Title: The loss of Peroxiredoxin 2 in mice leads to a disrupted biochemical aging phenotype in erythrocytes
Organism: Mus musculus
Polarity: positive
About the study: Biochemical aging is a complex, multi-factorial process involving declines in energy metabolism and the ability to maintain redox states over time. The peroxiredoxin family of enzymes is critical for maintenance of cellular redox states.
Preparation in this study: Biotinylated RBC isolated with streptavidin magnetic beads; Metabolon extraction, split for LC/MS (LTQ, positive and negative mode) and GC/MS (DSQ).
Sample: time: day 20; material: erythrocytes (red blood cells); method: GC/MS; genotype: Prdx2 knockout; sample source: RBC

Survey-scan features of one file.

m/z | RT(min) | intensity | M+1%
168.1 | 5.57 | 4.4e5 | 19
198.1 | 5.62 | 1.1e6 | 12
72.1 | 5.64 | 5.6e5 | -
73.0 | 5.64 | 7.5e6 | 8
147.1 | 5.64 | 3.4e6 | 20
192.2 | 5.64 | 7.7e5 | -
174.1 | 5.64 | 7.5e5 | -
151.1 | 5.64 | 7.2e5 | 17
103.0 | 5.64 | 6.6e5 | 15
77.0 | 5.64 | 6.4e5 | 9
146.1 | 5.64 | 4.2e5 | -
177.2 | 5.64 | 3.6e5 | -
281.1 | 5.65 | 5.3e5 | -
72.5 | 5.68 | 4.8e5 | -
100.1 | 5.70 | 3.8e5 | 11
211.1 | 5.79 | 8.9e5 | 14
73.0 | 5.82 | 1.9e6 | 10
174.1 | 5.82 | 2.1e6 | 16
146.2 | 5.98 | 3.9e5 | -
147.1 | 5.99 | 1.7e6 | 17
189.2 | 5.99 | 8.8e5 | 23
171.1 | 5.99 | 4.4e5 | 19
146.8 | 6.08 | 4.3e5 | -
100.1 | 6.13 | 1.1e6 | 8
170.2 | 6.14 | 5.3e5 | -
313.1 | 6.19 | 2.3e6 | -
206.2 | 6.19 | 1.1e6 | -
294.3 | 6.19 | 8.1e5 | -
293.3 | 6.19 | 6.2e5 | -
145.9 | 6.19 | 4.1e5 | -
299.1 | 6.20 | 1.6e8 | 23
73.0 | 6.20 | 5.2e7 | 8
314.1 | 6.20 | 1.7e7 | 26
297.9 | 6.20 | 1.0e7 | -
133.0 | 6.20 | 9.6e6 | 16
283.1 | 6.20 | 8.2e6 | 28
207.1 | 6.20 | 8.0e6 | 24
211.0 | 6.20 | 8.0e6 | 16
147.1 | 6.20 | 5.6e6 | 16
193.1 | 6.20 | 5.5e6 | 20
191.1 | 6.20 | 5.4e6 | -
91.1 | 6.20 | 3.8e6 | -
225.1 | 6.20 | 3.2e6 | 22
296.6 | 6.20 | 2.8e6 | -
92.1 | 6.20 | 2.6e6 | 13
131.1 | 6.20 | 2.5e6 | -
205.2 | 6.20 | 1.8e6 | -
59.1 | 6.20 | 1.8e6 | -
189.1 | 6.20 | 1.8e6 | -
115.0 | 6.20 | 1.8e6 | -
181.0 | 6.20 | 1.6e6 | 19
192.1 | 6.20 | 1.5e6 | -
77.1 | 6.20 | 1.4e6 | -
119.0 | 6.20 | 1.3e6 | -
117.0 | 6.20 | 1.2e6 | -
227.1 | 6.20 | 1.1e6 | 17
282.2 | 6.20 | 1.1e6 | -
132.0 | 6.20 | 1.1e6 | -
121.0 | 6.20 | 1.1e6 | 17
137.0 | 6.20 | 1.1e6 | 11
103.0 | 6.20 | 1.0e6 | -
295.0 | 6.20 | 1.0e6 | -
221.1 | 6.20 | 1.0e6 | -
71.1 | 6.20 | 9.7e5 | -
210.1 | 6.20 | 9.0e5 | -
105.0 | 6.20 | 8.9e5 | -
190.1 | 6.20 | 8.4e5 | -
151.1 | 6.20 | 8.1e5 | 19
269.1 | 6.20 | 8.1e5 | -
177.0 | 6.20 | 7.2e5 | -
179.0 | 6.20 | 6.5e5 | -
165.0 | 6.20 | 6.3e5 | -
224.2 | 6.20 | 6.1e5 | -
57.1 | 6.20 | 5.9e5 | -
267.1 | 6.20 | 5.3e5 | -
61.0 | 6.20 | 5.1e5 | 10
281.2 | 6.20 | 4.7e5 | -
58.1 | 6.20 | 4.3e5 | -
89.1 | 6.20 | 4.3e5 | -
145.1 | 6.20 | 4.2e5 | -
167.0 | 6.20 | 4.1e5 | 13
78.1 | 6.20 | 3.8e5 | -
65.1 | 6.20 | 3.8e5 | -
204.3 | 6.20 | 3.7e5 | -
253.0 | 6.20 | 3.7e5 | -
222.2 | 6.20 | 3.7e5 | -
55.1 | 6.20 | 3.7e5 | -
311.3 | 6.20 | 3.6e5 | -
118.1 | 6.20 | 3.6e5 | -
87.1 | 6.20 | 3.5e5 | -
197.1 | 6.20 | 3.4e5 | 23
223.1 | 6.20 | 3.3e5 | -
120.1 | 6.20 | 3.3e5 | -
123.0 | 6.20 | 3.3e5 | 14
297.2 | 6.20 | 5.7e6 | -
72.0 | 6.20 | 2.8e6 | -
295.5 | 6.20 | 1.2e6 | -
221.2 | 6.20 | 9.9e5 | -
162.2 | 6.20 | 9.5e5 | -
76.2 | 6.20 | 5.1e5 | -
